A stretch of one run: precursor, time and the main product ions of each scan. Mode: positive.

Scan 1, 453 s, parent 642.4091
m/z (Th) | 642.409 | 469.368 | 117.099 | 175.138 | 165.096 | 613.402 | 103.047 | 606.396 | 313.200 | 606.895
rel_int | 100 | 7 | 4 | 4 | 3 | 3 | 3 | 2 | 2 | 2

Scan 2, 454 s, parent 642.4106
m/z (Th) | 642.409 | 117.099 | 165.097 | 469.371 | 186.130 | 613.416 | 175.137 | 606.407 | 613.899 | 623.357
rel_int | 100 | 7 | 5 | 4 | 4 | 4 | 3 | 2 | 2 | 2

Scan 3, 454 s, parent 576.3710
m/z (Th) | 576.370 | 540.864 | 540.364 | 131.076 | 117.098 | 175.140 | 547.874 | 547.364 | 375.204 | 541.355
rel_int | 100 | 5 | 3 | 3 | 3 | 3 | 2 | 2 | 2 | 2

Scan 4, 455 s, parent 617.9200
m/z (Th) | 117.098 | 614.913 | 614.410 | 175.139 | 347.171 | 463.249 | 540.008 | 313.203 | 584.894 | 616.347
rel_int | 100 | 74 | 50 | 44 | 40 | 38 | 36 | 32 | 30 | 28

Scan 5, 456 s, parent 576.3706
m/z (Th) | 576.371 | 547.371 | 117.097 | 175.138 | 433.244 | 491.285 | 547.866 | 540.351 | 103.047 | 276.067
rel_int | 100 | 3 | 3 | 3 | 3 | 2 | 2 | 2 | 2 | 2

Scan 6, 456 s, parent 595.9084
m/z (Th) | 117.097 | 569.381 | 175.139 | 477.268 | 419.230 | 361.185 | 99.085 | 535.307 | 103.045 | 569.878
rel_int | 100 | 85 | 79 | 63 | 62 | 57 | 53 | 53 | 52 | 48

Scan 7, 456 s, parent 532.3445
m/z (Th) | 532.345 | 496.335 | 496.836 | 497.330 | 131.075 | 117.096 | 497.844 | 447.287
rel_int | 100 | 42 | 22 | 8 | 5 | 3 | 2 | 2

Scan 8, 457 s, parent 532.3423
m/z (Th) | 532.344 | 496.335 | 496.834 | 131.075 | 497.338 | 230.121 | 461.270 | 117.102 | 389.253 | 498.344
rel_int | 100 | 45 | 28 | 11 | 8 | 4 | 3 | 2 | 2 | 2

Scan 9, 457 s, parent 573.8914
m/z (Th) | 547.367 | 175.138 | 103.044 | 117.096 | 157.127 | 549.329 | 433.244 | 233.178 | 87.051 | 389.256
rel_int | 100 | 60 | 55 | 49 | 49 | 36 | 35 | 35 | 34 | 32

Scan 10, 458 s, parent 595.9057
m/z (Th) | 569.387 | 593.351 | 117.098 | 419.231 | 175.139 | 477.269 | 592.398 | 535.333 | 303.137 | 331.211
rel_int | 100 | 95 | 92 | 91 | 80 | 78 | 58 | 55 | 53 | 52

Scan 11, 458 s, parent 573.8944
m/z (Th) | 547.374 | 117.097 | 103.046 | 547.870 | 433.241 | 491.287 | 175.136 | 549.330 | 313.205 | 81.038
rel_int | 100 | 92 | 73 | 72 | 70 | 56 | 52 | 48 | 41 | 39

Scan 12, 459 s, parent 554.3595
m/z (Th) | 554.357 | 525.357 | 117.095 | 87.051 | 525.859 | 131.075 | 331.169 | 389.216
rel_int | 100 | 6 | 3 | 2 | 2 | 2 | 2 | 2

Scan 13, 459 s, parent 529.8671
m/z (Th) | 496.332 | 496.830 | 131.075 | 117.098 | 87.053 | 89.066 | 497.333 | 189.118
rel_int | 100 | 65 | 35 | 20 | 19 | 15 | 15 | 14

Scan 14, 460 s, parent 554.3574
m/z (Th) | 554.358 | 525.351 | 117.097 | 447.257 | 389.219 | 131.076 | 525.857 | 518.357 | 447.289 | 496.341
rel_int | 100 | 6 | 5 | 2 | 2 | 2 | 2 | 2 | 2 | 2

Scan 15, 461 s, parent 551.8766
m/z (Th) | 525.357 | 389.217 | 447.256 | 133.091 | 331.176 | 175.138 | 291.224 | 505.297 | 157.128 | 525.857
rel_int | 100 | 81 | 72 | 70 | 65 | 57 | 54 | 51 | 50 | 41

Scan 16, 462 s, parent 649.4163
m/z (Th) | 649.418 | 131.075 | 613.408 | 613.907 | 614.415 | 103.080 | 175.137 | 647.430 | 132.081 | 327.180
rel_int | 100 | 21 | 14 | 14 | 7 | 6 | 3 | 3 | 3 | 3

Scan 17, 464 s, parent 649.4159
m/z (Th) | 649.417 | 131.075 | 117.097 | 613.409 | 613.900 | 175.138 | 647.464 | 620.922 | 614.415 | 647.422
rel_int | 100 | 8 | 7 | 7 | 7 | 4 | 3 | 3 | 3 | 2

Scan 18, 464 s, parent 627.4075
m/z (Th) | 627.404 | 591.386 | 591.894 | 131.076 | 175.138 | 117.096 | 233.180 | 625.395
rel_int | 100 | 16 | 11 | 9 | 7 | 6 | 2 | 2

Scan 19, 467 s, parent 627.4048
m/z (Th) | 627.403 | 117.096 | 175.136 | 598.400 | 535.309 | 313.204 | 233.181 | 419.232 | 361.190 | 593.353
rel_int | 100 | 5 | 3 | 3 | 2 | 2 | 2 | 1 | 1 | 1

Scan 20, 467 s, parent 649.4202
m/z (Th) | 649.417 | 175.140 | 117.097 | 471.385 | 463.253 | 637.376 | 647.429 | 371.244 | 620.416 | 579.343
rel_int | 100 | 5 | 4 | 4 | 2 | 2 | 2 | 2 | 2 | 2

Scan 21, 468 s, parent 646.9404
m/z (Th) | 117.097 | 471.381 | 175.140 | 157.127 | 103.045 | 613.401 | 620.919 | 347.173 | 579.342 | 620.413
rel_int | 100 | 63 | 54 | 39 | 39 | 39 | 35 | 34 | 33 | 30

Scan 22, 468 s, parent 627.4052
m/z (Th) | 627.405 | 117.097 | 175.138 | 598.405 | 593.354 | 419.234 | 233.179 | 535.312 | 313.201 | 389.255
rel_int | 100 | 3 | 2 | 2 | 2 | 2 | 2 | 2 | 2 | 2

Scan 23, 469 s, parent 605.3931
m/z (Th) | 605.390 | 165.097 | 117.098 | 576.388 | 175.136 | 233.181 | 491.290 | 375.198 | 103.044 | 603.409
rel_int | 100 | 10 | 4 | 3 | 3 | 3 | 3 | 2 | 2 | 2

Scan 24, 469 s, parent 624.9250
m/z (Th) | 622.031 | 117.096 | 175.137 | 623.032 | 99.088 | 419.230 | 103.043 | 621.417 | 598.400 | 621.924
rel_int | 100 | 21 | 17 | 15 | 13 | 13 | 12 | 11 | 10 | 9

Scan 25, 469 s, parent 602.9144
m/z (Th) | 117.097 | 175.139 | 576.384 | 576.891 | 433.244 | 375.202 | 103.043 | 165.098 | 491.291 | 549.333
rel_int | 100 | 88 | 71 | 65 | 60 | 52 | 47 | 46 | 40 | 38

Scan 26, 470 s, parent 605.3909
m/z (Th) | 605.390 | 165.097 | 375.203 | 576.389 | 117.096 | 175.138 | 576.887 | 313.204 | 389.257 | 433.245
rel_int | 100 | 6 | 3 | 2 | 2 | 2 | 2 | 2 | 2 | 2

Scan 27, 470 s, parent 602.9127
m/z (Th) | 175.140 | 117.098 | 576.382 | 375.202 | 433.247 | 103.043 | 165.092 | 186.129 | 81.038 | 576.905
rel_int | 100 | 97 | 80 | 74 | 65 | 56 | 52 | 52 | 47 | 47

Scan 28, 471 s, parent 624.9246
m/z (Th) | 622.032 | 623.034 | 117.097 | 621.415 | 103.045 | 621.915 | 175.139 | 419.226 | 540.007 | 593.346
rel_int | 100 | 14 | 14 | 9 | 8 | 8 | 8 | 6 | 6 | 6

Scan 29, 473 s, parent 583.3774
m/z (Th) | 583.377 | 554.376 | 117.099 | 554.874 | 175.103 | 117.061 | 389.228 | 555.380 | 547.367 | 447.262
rel_int | 100 | 6 | 4 | 4 | 3 | 2 | 2 | 2 | 2 | 1

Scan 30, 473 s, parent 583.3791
m/z (Th) | 583.377 | 554.378 | 117.099 | 554.888 | 447.265 | 563.345 | 157.131 | 389.219 | 175.138 | 331.182
rel_int | 100 | 6 | 4 | 2 | 2 | 2 | 2 | 2 | 2 | 2

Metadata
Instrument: impact
Study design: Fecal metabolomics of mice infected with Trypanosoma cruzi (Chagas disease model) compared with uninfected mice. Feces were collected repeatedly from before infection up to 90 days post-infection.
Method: LC-MS C18 positive ESI, maXis Impact
Run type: pooled QC
Tags: Chagas, fecal, Trypanosoma cruzi
